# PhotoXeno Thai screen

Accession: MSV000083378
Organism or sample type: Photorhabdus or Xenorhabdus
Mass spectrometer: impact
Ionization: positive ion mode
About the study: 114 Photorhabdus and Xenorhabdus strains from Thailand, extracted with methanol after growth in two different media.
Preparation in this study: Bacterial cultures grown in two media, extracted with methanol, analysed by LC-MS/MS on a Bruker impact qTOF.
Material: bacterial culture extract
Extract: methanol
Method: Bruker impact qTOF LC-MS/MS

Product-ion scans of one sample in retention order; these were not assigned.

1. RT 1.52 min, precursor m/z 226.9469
98.095  9.4
110.058  7.3
118.063  17.5
121.078  8.0
122.057  7.7
123.088  10.8
130.063  11.9
138.055  20.3
140.055  9.4
145.075  11.9
158.076  8.7
158.964  100.0
163.035  7.7
170.069  7.7
181.073  8.7
181.105  12.2
183.090  9.8
209.152  8.4

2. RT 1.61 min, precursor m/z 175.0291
101.002  9.6
103.053  17.1
110.083  7.0
118.064  20.5
123.091  12.7
128.050  7.3
130.064  100.0
131.067  11.5
132.043  4.5
157.074  11.8

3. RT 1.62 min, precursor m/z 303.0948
100.035  20.3
102.093  23.1
105.069  26.4
125.037  21.4
128.033  26.9
128.069  44.5
130.066  22.5
134.955  22.5
136.061  100.0
137.063  41.2
157.044  39.6
173.071  20.9
175.033  83.0
191.087  20.9
233.087  22.5
239.088  30.8
239.120  29.7
259.172  30.8

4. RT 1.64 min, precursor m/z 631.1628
175.034  100.0
176.038  6.0
327.079  11.4
479.122  15.0

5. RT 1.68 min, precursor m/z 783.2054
175.034  100.0
176.037  8.3
327.078  13.1
479.124  34.3
480.128  4.9

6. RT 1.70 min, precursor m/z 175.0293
101.003  6.2
103.053  21.1
104.054  6.1
110.083  10.8
111.983  7.1
115.053  5.0
117.056  5.5
118.065  38.7
123.090  15.2
128.049  24.1
130.065  100.0
131.068  15.0
132.044  29.7
140.049  12.2
145.078  7.6
146.059  11.0
156.068  7.6
157.077  23.6

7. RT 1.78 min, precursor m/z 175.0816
103.053  19.7
118.064  20.8
128.048  5.8
130.064  100.0
131.068  10.1
140.049  6.9
156.067  6.8
157.075  17.2

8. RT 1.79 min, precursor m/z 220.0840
95.049  18.8
102.931  8.9
103.054  12.2
115.052  15.8
119.049  40.7
120.078  16.3
123.043  19.0
130.067  14.2
133.077  11.6
136.075  62.2
144.080  13.5
152.060  9.1
165.055  9.1
165.070  15.0
189.070  21.4
190.079  14.5
191.086  100.0
192.090  37.3

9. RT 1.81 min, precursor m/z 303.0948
102.929  19.8
119.931  9.4
120.080  6.7
120.938  10.4
130.066  8.1
130.936  9.2
130.961  10.3
132.959  7.8
134.955  22.6
136.061  100.0
137.062  37.3
146.063  6.0
175.034  9.6
176.968  11.7
192.962  5.9
195.093  8.4
212.107  5.7
239.083  7.4

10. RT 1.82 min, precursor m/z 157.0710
102.049  7.7
103.054  24.1
104.047  9.3
105.044  14.9
105.069  7.5
106.065  8.1
110.071  7.5
114.092  6.2
115.055  9.3
116.050  12.7
117.055  10.2
119.047  5.8
122.082  9.8
125.027  6.2
128.059  10.0
129.059  8.5
130.065  100.0
157.075  15.1

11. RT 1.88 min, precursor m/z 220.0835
101.022  6.8
103.054  16.1
107.047  7.2
115.054  7.9
118.066  8.0
120.079  38.3
130.065  22.6
131.049  7.8
132.080  8.7
134.098  7.8
147.091  7.7
159.088  6.8
161.108  14.3
165.071  8.5
189.071  14.8
190.079  11.8
191.085  100.0
192.091  28.0

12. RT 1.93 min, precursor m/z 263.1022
95.047  13.1
95.972  22.0
97.968  100.0
103.054  12.3
111.983  14.6
113.963  21.3
115.053  21.6
123.983  15.5
130.066  23.6
130.089  12.3
140.999  37.7
152.017  24.0
158.062  15.8
170.060  20.1
191.084  36.6
192.093  46.5
202.075  16.3
220.089  41.0

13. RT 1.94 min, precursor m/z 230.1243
95.060  4.1
118.064  5.5
130.064  5.7
155.060  30.2
156.066  5.4
157.076  7.8
169.076  9.2
183.091  17.0
184.088  9.2
212.118  100.0
213.121  12.7

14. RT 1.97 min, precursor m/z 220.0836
95.060  6.1
103.054  9.2
110.061  8.8
115.053  9.9
120.081  10.2
130.064  42.0
132.043  11.6
134.059  8.2
134.955  7.2
143.073  13.1
159.091  9.0
165.066  6.6
174.090  9.7
189.071  19.9
190.078  14.9
191.085  100.0
192.093  44.2
201.103  15.3

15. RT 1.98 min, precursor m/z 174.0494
95.047  4.7
95.060  7.1
101.003  5.3
101.037  11.2
104.048  43.6
111.984  8.6
115.054  5.1
117.057  28.8
118.064  54.0
119.067  7.5
128.048  100.0
129.047  8.9
130.066  7.0
132.044  95.8
133.046  5.5
146.060  22.8

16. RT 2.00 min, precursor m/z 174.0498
95.058  4.7
101.038  5.9
103.053  8.6
104.048  46.9
105.045  11.0
111.985  12.4
115.054  4.5
117.057  21.4
118.065  45.1
123.089  6.1
128.049  92.3
129.046  21.1
129.070  4.8
130.063  6.1
132.044  100.0
133.045  14.0
146.060  18.5
153.996  7.8

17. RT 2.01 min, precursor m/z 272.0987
116.048  11.5
129.066  5.7
144.044  100.0
145.048  9.9
149.005  5.2
157.061  6.7
177.102  12.0
184.087  8.1
212.118  21.9
272.102  5.1

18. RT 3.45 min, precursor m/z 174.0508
101.037  7.2
102.045  4.3
103.053  4.6
104.049  43.7
117.057  22.7
118.064  50.1
119.067  6.3
128.049  100.0
129.046  11.9
130.063  7.4
131.060  7.3
132.044  92.8
133.047  8.9
145.075  5.3
146.060  23.8
147.063  4.7

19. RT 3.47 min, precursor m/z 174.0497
101.037  7.3
103.053  6.7
104.048  47.7
105.046  7.1
117.056  25.5
118.064  59.0
119.067  4.6
128.049  100.0
129.046  14.2
130.041  5.6
130.064  8.5
131.061  8.9
132.044  96.8
133.048  10.5
146.060  22.4
174.053  4.7

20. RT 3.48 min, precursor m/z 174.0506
101.038  6.1
103.053  7.2
104.049  43.2
105.046  5.7
117.056  23.7
118.064  64.0
119.067  4.4
128.049  90.6
129.049  8.4
130.065  6.0
131.060  6.6
132.044  100.0
133.048  10.1
146.060  25.9

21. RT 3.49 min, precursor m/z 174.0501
101.037  7.6
103.053  5.1
104.048  46.2
105.043  4.4
117.057  26.1
118.064  61.0
119.067  4.9
128.049  93.8
129.048  10.1
130.065  6.2
131.059  5.5
132.044  100.0
133.047  9.7
146.060  25.8

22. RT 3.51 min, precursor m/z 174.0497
101.037  5.8
104.048  35.9
117.057  25.9
118.064  52.4
128.049  100.0
129.046  17.5
130.063  6.3
131.059  4.4
132.044  90.6
133.047  8.7
146.059  27.0

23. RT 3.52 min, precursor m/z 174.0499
101.037  6.0
103.053  4.3
104.048  37.7
117.057  27.7
118.064  53.8
119.068  5.5
128.049  96.3
129.047  8.7
130.064  4.2
131.060  4.6
132.044  100.0
133.047  7.3
146.059  25.0

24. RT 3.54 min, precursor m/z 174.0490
101.038  4.8
103.053  6.6
104.048  35.6
117.056  24.8
118.064  55.3
119.067  5.6
128.049  98.6
129.047  9.2
130.063  7.7
132.044  100.0
133.048  7.7
146.059  26.2

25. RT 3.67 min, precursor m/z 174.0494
101.001  4.2
101.038  7.9
104.048  42.5
105.045  9.0
117.057  34.4
118.064  66.7
119.067  4.4
128.049  100.0
129.050  12.8
130.065  5.6
131.060  7.7
132.044  93.8
133.046  7.6
145.076  7.3
146.059  31.9

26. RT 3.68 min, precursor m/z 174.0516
101.038  5.7
102.046  6.6
103.053  4.5
104.048  41.9
105.044  8.6
117.056  28.2
118.064  66.9
119.067  4.8
128.049  97.6
129.049  11.9
130.064  12.7
131.060  9.1
132.044  100.0
133.048  10.8
145.076  9.6
146.060  22.3
174.054  5.3

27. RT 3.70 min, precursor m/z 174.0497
101.037  7.8
102.044  4.4
103.053  9.3
104.049  41.9
105.045  4.0
117.057  28.5
118.064  66.0
119.068  5.2
128.049  100.0
129.047  11.9
130.065  8.2
131.060  10.8
132.044  94.4
133.046  10.3
145.076  4.2
146.060  27.2

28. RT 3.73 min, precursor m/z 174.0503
101.038  6.8
103.053  4.9
104.048  38.5
105.050  4.6
117.057  26.3
118.064  56.5
128.049  82.3
129.047  7.6
130.065  12.2
131.060  6.2
132.044  100.0
133.047  6.0
145.076  4.1
146.059  26.3

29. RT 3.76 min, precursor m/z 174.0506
101.038  5.6
103.053  6.2
104.049  48.9
117.056  32.1
118.064  69.7
119.067  9.1
128.049  100.0
129.047  12.2
130.064  15.2
131.060  6.6
132.044  100.0
133.047  6.9
145.075  11.1
146.060  24.6
174.054  5.1

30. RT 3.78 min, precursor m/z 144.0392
95.049  5.7
97.026  6.3
100.074  8.3
101.037  4.8
101.961  6.0
102.953  6.7
103.053  6.0
104.065  9.2
105.031  6.0
113.025  8.3
115.053  11.4
116.049  100.0
117.060  7.3
118.065  7.6
118.902  8.3
119.064  14.3
129.044  7.6
131.057  5.7

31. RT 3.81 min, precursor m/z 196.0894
98.059  79.8
107.010  36.4
107.048  100.0
108.081  31.8
109.074  37.0
112.024  43.4
116.975  43.4
120.078  46.2
121.075  54.9
124.111  69.4
136.111  61.9
147.090  66.5
150.089  68.2
151.089  42.8
164.108  72.9
165.102  34.7
169.134  78.6
191.088  38.7

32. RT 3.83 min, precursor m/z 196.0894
95.048  61.0
98.059  72.6
100.075  50.0
103.052  42.1
106.064  62.2
107.048  80.5
108.078  75.0
115.054  62.8
116.049  45.1
124.111  77.4
135.044  88.4
145.075  46.3
150.090  38.4
151.088  100.0
151.122  40.8
154.074  88.4
164.105  63.4
189.070  42.7

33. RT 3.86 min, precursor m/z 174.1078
101.038  8.5
103.053  5.5
104.049  34.6
117.056  26.8
118.064  63.2
119.067  4.5
128.049  100.0
128.106  15.8
129.048  10.6
130.063  8.3
131.059  6.1
132.044  89.9
132.101  17.2
133.048  7.3
145.075  6.8
146.059  29.2
156.044  5.6

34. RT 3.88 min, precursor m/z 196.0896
97.991  41.1
98.059  83.2
103.054  33.2
107.048  96.0
110.095  35.2
115.054  32.2
120.081  35.2
135.044  73.8
135.091  46.0
137.047  56.4
146.071  96.0
150.091  47.5
151.086  100.0
154.071  79.2
155.064  34.2
156.101  30.2
164.107  75.7
191.086  50.5

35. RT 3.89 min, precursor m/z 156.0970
95.048  6.0
103.053  100.0
104.057  6.0
105.044  13.2
115.053  6.0
131.048  14.8
143.073  5.0

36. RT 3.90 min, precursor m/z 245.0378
104.051  5.1
120.080  8.4
129.054  4.7
130.008  8.9
138.089  7.8
180.102  17.4
185.108  75.5
186.109  14.8
198.054  4.6
198.113  16.9
199.120  7.7
200.128  6.8
227.085  50.6
227.118  100.0
228.095  4.2
228.122  10.7
241.191  6.1

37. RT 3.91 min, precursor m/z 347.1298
95.059  28.9
96.067  4.0
110.071  4.1
112.086  5.5
128.081  21.9
128.106  100.0
129.110  6.9
132.101  37.7
137.023  28.0
156.101  10.9
174.113  17.4
211.119  31.5
220.061  6.5

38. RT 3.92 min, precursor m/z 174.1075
101.038  6.9
103.054  9.8
104.049  31.6
105.044  9.7
117.057  35.4
118.064  88.5
119.068  12.8
128.049  100.0
128.107  39.3
129.047  15.9
129.110  7.3
130.065  29.6
131.060  19.8
132.044  88.6
132.101  30.6
145.075  14.3
146.059  34.3
156.043  13.2

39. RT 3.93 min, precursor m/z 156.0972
95.021  4.5
95.049  13.2
96.042  4.3
102.046  11.6
103.053  100.0
104.056  16.1
105.044  9.3
106.992  4.5
107.061  4.5
109.027  4.3
110.057  13.2
113.963  4.5
115.055  4.5
116.974  14.8
128.062  6.4
130.065  7.4
131.049  24.9
142.064  4.5

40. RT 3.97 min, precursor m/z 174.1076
101.002  5.5
101.038  5.8
103.053  5.7
104.049  24.3
105.045  6.6
108.002  6.1
117.057  24.2
118.064  59.0
128.049  82.5
128.106  100.0
129.045  8.1
129.109  10.6
130.065  24.4
132.044  81.5
132.101  67.9
133.048  16.1
133.105  6.3
146.060  15.1

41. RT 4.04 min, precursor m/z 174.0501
103.053  4.2
104.048  38.4
117.056  17.0
118.064  33.3
119.067  7.5
128.049  86.0
128.106  7.3
129.048  7.0
132.044  100.0
132.101  12.5
133.047  8.0
146.059  24.8

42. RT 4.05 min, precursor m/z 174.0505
101.038  5.4
104.049  35.1
117.056  14.1
118.064  37.6
119.067  4.4
128.049  77.9
128.107  4.3
129.046  14.8
130.064  4.4
132.044  100.0
132.102  4.9
133.047  7.0
146.060  21.8

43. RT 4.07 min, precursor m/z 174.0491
101.037  8.9
103.053  5.4
104.048  41.5
115.054  4.7
117.056  33.7
118.064  54.3
119.066  4.6
128.049  100.0
128.104  5.0
129.047  7.4
130.067  5.3
132.044  98.0
132.102  8.5
133.047  14.0
144.044  5.3
146.060  27.2

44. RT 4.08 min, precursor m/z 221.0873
97.989  17.9
103.053  24.5
118.064  17.4
119.073  12.7
120.081  42.4
130.064  20.4
134.956  16.5
135.025  30.0
144.080  12.9
165.103  14.8
166.066  34.9
175.086  30.9
177.103  20.8
189.070  13.3
190.077  19.1
191.085  100.0
192.091  34.1
221.090  28.2

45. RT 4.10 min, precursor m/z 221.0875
106.064  13.2
115.053  17.2
117.057  13.1
120.080  64.6
128.051  10.6
132.081  10.7
134.956  17.0
135.028  26.8
144.080  14.4
165.069  16.5
165.103  10.6
166.063  19.2
175.087  37.2
189.070  23.4
190.079  11.7
191.085  100.0
192.092  39.4
193.098  30.2

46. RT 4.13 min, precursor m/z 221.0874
97.989  12.4
103.055  29.0
118.064  12.4
119.072  14.5
120.079  36.6
124.039  18.2
132.080  15.9
135.026  46.5
137.106  35.6
160.077  15.3
165.102  17.6
166.066  14.7
175.086  100.0
177.102  26.9
191.086  71.4
192.066  12.9
192.091  24.6
193.096  31.2

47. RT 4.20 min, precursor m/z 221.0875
103.053  26.0
108.044  13.1
120.080  51.9
130.064  17.3
134.957  13.0
135.026  56.5
137.108  25.0
147.091  23.8
165.069  19.1
165.103  27.3
175.087  100.0
176.089  16.4
191.085  51.1
192.064  25.0
192.091  16.0
193.096  37.1
203.081  14.6
221.091  85.5

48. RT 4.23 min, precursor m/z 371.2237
103.052  19.5
118.066  22.0
130.065  34.6
133.031  28.0
133.084  100.0
134.027  52.5
136.062  20.4
137.067  26.1
146.027  32.1
146.058  30.2
158.089  23.6
177.053  41.2
189.073  28.0
196.094  77.7
211.103  21.7
230.067  19.8
238.131  25.8
331.127  27.4

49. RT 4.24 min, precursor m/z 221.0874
103.053  16.2
120.079  23.3
130.065  23.1
132.079  17.5
135.026  22.9
137.108  21.7
147.091  38.4
149.107  17.4
160.077  22.8
165.102  42.8
166.106  13.8
175.087  100.0
176.091  14.9
189.071  15.1
191.085  72.5
192.092  35.8
193.097  44.7
203.081  18.0

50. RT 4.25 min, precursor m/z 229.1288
109.076  24.6
117.056  13.0
117.069  11.0
122.084  17.1
123.090  11.3
130.065  16.3
135.091  83.4
144.080  13.8
157.075  10.0
172.100  26.8
183.095  23.9
185.071  40.5
186.091  27.9
200.108  17.8
211.123  19.2
212.130  13.5
214.110  100.0
215.111  15.1

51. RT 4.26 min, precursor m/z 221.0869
96.044  15.7
98.061  12.7
103.053  15.9
104.049  12.0
109.074  12.9
115.053  13.2
117.055  16.2
120.080  27.9
130.065  14.0
135.026  18.6
160.077  15.8
165.103  29.3
175.087  51.2
177.140  18.4
189.070  17.9
191.085  100.0
192.093  21.3
193.098  40.7

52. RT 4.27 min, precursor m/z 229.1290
109.075  18.7
117.068  14.8
122.083  25.1
130.065  10.2
135.091  71.7
144.080  13.5
156.081  12.5
158.097  10.1
172.100  26.9
183.094  36.1
185.071  44.1
186.091  21.7
187.122  13.2
200.107  21.8
211.122  21.4
212.129  12.3
214.110  100.0
215.114  21.5

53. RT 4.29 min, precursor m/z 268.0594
98.005  24.9
103.054  15.1
105.000  14.4
118.065  100.0
120.080  25.6
121.064  12.9
124.050  58.8
130.064  13.7
144.043  27.6
164.071  17.6
165.102  12.6
175.087  46.4
176.053  61.5
193.097  28.1
221.092  83.5
222.058  38.7
222.096  14.0
252.113  12.9

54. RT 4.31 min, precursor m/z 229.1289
115.053  7.3
117.055  8.0
130.063  10.9
135.092  22.5
144.081  15.6
156.079  8.5
157.075  8.0
172.075  8.1
172.101  18.4
183.095  11.4
185.071  36.1
186.090  19.5
187.123  7.9
200.106  12.6
211.124  12.7
213.103  8.0
214.110  100.0
215.113  15.2

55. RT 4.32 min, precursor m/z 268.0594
98.005  26.2
98.070  8.7
103.053  20.1
105.000  11.3
116.048  10.0
118.064  82.6
120.081  22.9
124.049  100.0
135.026  11.3
142.061  9.5
144.044  38.0
164.071  13.5
175.087  10.9
176.053  59.6
221.093  17.5
222.058  54.1
236.082  9.4
252.114  12.7

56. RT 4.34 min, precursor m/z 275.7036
95.060  8.1
112.086  12.4
114.091  100.0
115.093  5.6
142.086  20.5

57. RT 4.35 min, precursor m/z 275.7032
95.059  6.0
112.086  18.8
114.090  100.0
115.094  6.6
142.086  58.4
143.089  4.7
185.164  6.3
213.160  25.6
220.088  5.6
225.171  13.5

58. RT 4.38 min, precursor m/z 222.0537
95.059  7.9
98.005  14.6
104.909  7.2
109.074  21.7
115.053  13.9
118.065  13.2
120.069  8.4
120.076  9.9
130.064  19.1
134.957  12.9
135.094  12.0
144.066  8.7
165.070  10.1
177.139  10.6
190.076  12.0
191.085  100.0
192.092  33.8
193.098  14.9

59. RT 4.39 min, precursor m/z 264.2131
98.005  30.9
103.053  21.6
105.000  28.6
114.091  95.7
115.053  11.0
118.064  100.0
120.080  33.0
124.051  11.3
130.063  12.8
135.025  29.1
142.085  17.1
164.071  16.5
176.053  99.6
191.086  12.8
192.094  11.9
217.077  27.1
222.059  83.9
262.097  37.2

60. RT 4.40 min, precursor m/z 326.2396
98.058  21.6
110.069  17.9
118.064  24.8
120.079  26.5
128.049  31.5
130.063  46.6
132.066  20.0
132.079  23.3
133.030  18.3
134.981  18.1
136.074  19.2
146.060  100.0
152.948  23.9
165.103  61.6
174.056  58.8
188.072  20.0
281.092  19.4
283.143  41.2

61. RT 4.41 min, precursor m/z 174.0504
101.037  6.4
103.053  11.1
104.048  38.7
105.045  6.5
117.057  27.3
118.064  62.2
119.067  6.7
128.049  92.0
129.047  9.4
130.065  46.7
131.062  5.7
132.044  100.0
133.047  10.2
146.059  27.8

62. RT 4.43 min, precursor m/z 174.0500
101.038  5.4
103.053  10.4
104.049  36.1
105.045  5.3
117.057  25.2
118.064  64.6
119.068  4.3
128.049  100.0
129.046  13.5
130.065  50.9
131.064  4.3
132.044  94.8
133.047  7.1
146.060  26.0

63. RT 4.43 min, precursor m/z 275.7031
95.059  5.3
112.086  20.1
114.090  100.0
115.094  7.0
142.086  63.8
143.089  6.1
185.164  5.6
213.160  23.9
214.163  4.2
220.088  6.5
225.170  14.7

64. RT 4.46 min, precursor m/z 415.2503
120.080  100.0
121.083  10.5
133.085  20.2
142.123  7.3
162.092  24.1
166.086  37.3
167.090  4.2
170.118  4.8
177.114  4.1
208.096  8.3
211.144  4.8

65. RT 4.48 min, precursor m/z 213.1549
98.059  14.9
103.053  37.6
104.057  34.4
109.076  4.5
114.090  6.0
115.054  8.9
120.080  80.0
121.083  100.0
122.087  16.5
123.090  5.0
128.048  9.6
135.091  11.1
136.099  10.0
154.074  5.7
161.108  8.4
165.138  15.3
195.092  13.6
211.145  7.0

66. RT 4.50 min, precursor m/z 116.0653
95.049  8.8
102.044  9.6
103.052  100.0
103.091  6.1
104.058  12.7
106.041  5.6

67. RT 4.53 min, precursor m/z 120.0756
95.049  9.7
103.053  100.0
105.042  14.5
106.047  4.1
118.063  7.9
120.079  15.1

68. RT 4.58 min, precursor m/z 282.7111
100.111  6.6
103.053  6.1
114.090  4.8
120.080  100.0
121.083  6.8
128.106  6.3
162.092  9.5
166.086  19.4
191.085  6.1
192.093  10.5
220.088  11.2

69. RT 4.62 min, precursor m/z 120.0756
95.051  15.4
102.049  7.0
103.053  100.0
104.055  5.3
105.043  36.8
106.046  8.3

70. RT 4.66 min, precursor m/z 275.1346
102.089  20.6
104.051  19.3
110.059  26.1
114.091  19.2
120.080  16.6
122.059  39.3
128.105  17.5
130.065  100.0
130.087  20.6
132.011  19.8
136.076  25.3
144.042  26.5
151.085  16.0
158.059  25.7
164.070  40.9
170.063  57.9
172.113  50.6
212.075  61.3

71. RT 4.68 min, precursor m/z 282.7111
100.111  4.9
114.091  100.0
115.094  7.1
120.080  8.0
131.129  5.0
141.113  10.5
142.086  61.0
185.165  11.9
192.093  23.5
203.086  8.9
205.101  8.0
213.159  22.2
220.088  62.1
221.092  18.2
227.185  11.1
235.111  8.4
244.213  48.1
245.216  6.3

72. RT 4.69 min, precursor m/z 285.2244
100.111  4.6
112.086  6.6
114.090  100.0
115.094  6.4
120.080  5.6
128.106  4.7
141.112  6.3
142.086  58.7
143.089  6.1
185.165  13.3
213.160  22.9
220.088  7.7
221.092  16.3
227.185  8.6
244.213  42.6
245.216  6.3

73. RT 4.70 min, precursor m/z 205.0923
103.053  29.5
115.052  6.5
117.057  7.6
118.064  16.8
120.080  100.0
121.083  12.6
130.065  16.4
143.071  5.5
144.081  6.6
146.060  10.2
163.123  4.6

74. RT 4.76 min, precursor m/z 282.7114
95.059  6.0
100.111  12.2
112.086  12.1
114.091  100.0
115.094  6.9
128.106  13.3
142.086  25.0
191.085  47.6
192.093  71.8
193.097  11.8
202.078  14.6
203.086  19.3
204.092  10.7
205.099  9.7
213.160  6.3
219.081  6.5
220.088  77.0
221.091  13.4
